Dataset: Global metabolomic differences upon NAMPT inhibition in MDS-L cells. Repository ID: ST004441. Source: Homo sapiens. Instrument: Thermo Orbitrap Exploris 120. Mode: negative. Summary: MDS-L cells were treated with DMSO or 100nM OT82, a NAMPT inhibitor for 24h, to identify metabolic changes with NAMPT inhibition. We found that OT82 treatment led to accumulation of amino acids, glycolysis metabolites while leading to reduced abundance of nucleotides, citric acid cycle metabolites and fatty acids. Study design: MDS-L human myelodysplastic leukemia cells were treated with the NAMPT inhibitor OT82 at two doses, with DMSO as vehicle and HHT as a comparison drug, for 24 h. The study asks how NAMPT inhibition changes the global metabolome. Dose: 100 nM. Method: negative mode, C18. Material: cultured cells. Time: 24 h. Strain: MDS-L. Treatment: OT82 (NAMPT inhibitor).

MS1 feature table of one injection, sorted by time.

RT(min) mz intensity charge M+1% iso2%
4.01 476.805 2.6e4 - - -
4.01 118.927 1.6e5 - - -
4.01 256.846 1.0e5 - - -
4.01 316.844 2.9e4 - - -
4.01 257.846 2.6e4 - - -
4.02 154.928 6.4e4 - - -
4.03 438.761 2.6e4 - - -
4.04 372.808 3.6e4 - - -
4.04 316.779 3.1e4 1 35 -
4.04 315.894 2.8e4 - - -
4.04 98.025 1.3e5 - - -
4.05 74.025 1.2e5 - - -
4.05 96.960 2.0e5 - - -
4.05 94.030 2.7e4 - - -
4.09 192.911 1.4e5 - - -
4.11 78.959 2.3e5 - - -
4.12 154.928 4.6e4 - - -
4.13 78.959 2.3e5 - - -
4.13 172.958 1.1e5 - - -
4.16 78.959 2.1e5 - - -
4.17 109.041 7.4e4 - - -
4.17 272.820 3.6e4 - - -
4.21 240.947 3.0e4 - - -
4.22 116.972 1.1e5 - - -
4.23 124.040 5.2e4 - - -
4.23 364.961 5.0e4 - - -
4.23 106.041 1.4e5 1 6 -
4.23 109.041 9.4e4 - - -
4.23 97.041 7.8e4 - - -
4.23 410.904 2.6e4 - - -
4.24 124.002 3.5e4 - - -
4.24 376.907 2.9e4 - - -
4.24 116.972 1.3e5 - - -
4.25 310.935 5.4e4 - - -
4.25 392.938 3.6e4 - - -
4.26 223.020 4.0e4 - - -
4.26 434.949 3.6e4 - - -
4.27 181.009 1.4e5 - - -
4.27 106.041 1.5e5 - - -
4.28 94.030 2.9e4 - - -
4.29 86.025 7.7e4 - - -
4.29 124.040 5.7e4 - - -
4.30 78.959 1.5e5 - - -
4.31 109.041 1.2e5 - - -
4.31 97.041 9.6e4 - - -
4.31 86.025 7.9e4 - - -
4.32 162.893 1.3e5 - - -
4.35 116.972 8.9e4 - - -
4.35 121.030 7.6e4 - - -
4.37 106.041 1.1e5 1 8 -
4.37 124.040 6.1e4 - - -
4.38 127.040 3.2e4 - - -
4.38 109.041 9.5e4 - - -
4.38 94.030 3.2e4 - - -
4.39 106.041 1.2e5 - - -
4.39 121.030 6.5e4 - - -
4.40 162.893 1.4e5 - - -
4.41 121.030 7.2e4 - - -
4.41 127.040 3.7e4 - - -
4.41 94.030 3.4e4 - - -
4.44 75.009 1.2e5 - - -
4.45 97.041 1.1e5 - - -
4.45 122.036 3.2e4 - - -
4.45 115.051 1.1e5 - - -
4.45 124.040 6.2e4 - - -
4.47 78.959 1.2e5 - - -
4.49 93.021 1.2e5 - - -
4.49 121.030 7.1e4 - - -
4.51 127.040 3.9e4 - - -
4.53 68.014 1.9e5 - - -
4.53 109.041 1.0e5 - - -
4.53 116.035 7.1e4 - - -
4.53 124.040 7.0e4 - - -
4.53 125.036 3.1e4 - - -
4.54 121.030 8.4e4 - - -
4.54 94.030 3.1e4 - - -
4.55 162.893 1.4e5 - - -
4.55 166.994 8.8e4 - - -
4.56 97.041 1.1e5 - - -
4.59 97.041 9.9e4 - - -
4.59 121.030 8.5e4 - - -
4.60 124.040 6.5e4 - - -
4.61 116.972 8.8e4 - - -
4.61 125.036 2.6e4 - - -
4.63 160.893 9.7e4 - - -
4.63 109.041 8.7e4 - - -
4.66 85.004 7.7e4 - - -
4.67 121.030 7.5e4 - - -
4.67 99.020 6.8e4 - - -
4.67 160.893 1.1e5 - - -
4.68 86.025 1.2e5 1 5 -
4.68 115.040 7.4e4 - - -
4.69 85.004 8.4e4 - - -
4.70 124.040 6.4e4 - - -
4.71 68.014 1.6e5 - - -
4.71 116.972 8.1e4 - - -
4.72 115.051 1.7e5 - - -
4.72 97.041 1.1e5 - - -
4.74 109.041 8.4e4 - - -
4.74 124.040 6.7e4 - - -
4.74 94.030 3.6e4 - - -
4.75 160.893 9.3e4 - - -
4.76 127.040 3.7e4 - - -
4.77 121.030 7.8e4 - - -
4.78 97.041 1.1e5 - - -
4.78 124.040 6.7e4 1 10 -
4.79 86.025 1.3e5 - - -
4.79 85.004 9.2e4 - - -
4.79 99.020 8.0e4 - - -
4.83 127.040 3.2e4 - - -
4.84 97.041 1.1e5 - - -
4.86 116.972 8.5e4 - - -
4.86 127.040 3.1e4 - - -
4.88 124.040 7.1e4 - - -
4.88 103.004 7.5e4 - - -
4.92 126.905 6.3e4 - - -
4.92 109.041 7.7e4 - - -
4.94 127.040 3.2e4 - - -
4.95 85.004 9.0e4 - - -
4.95 124.040 6.4e4 - - -
4.96 109.041 6.7e4 - - -
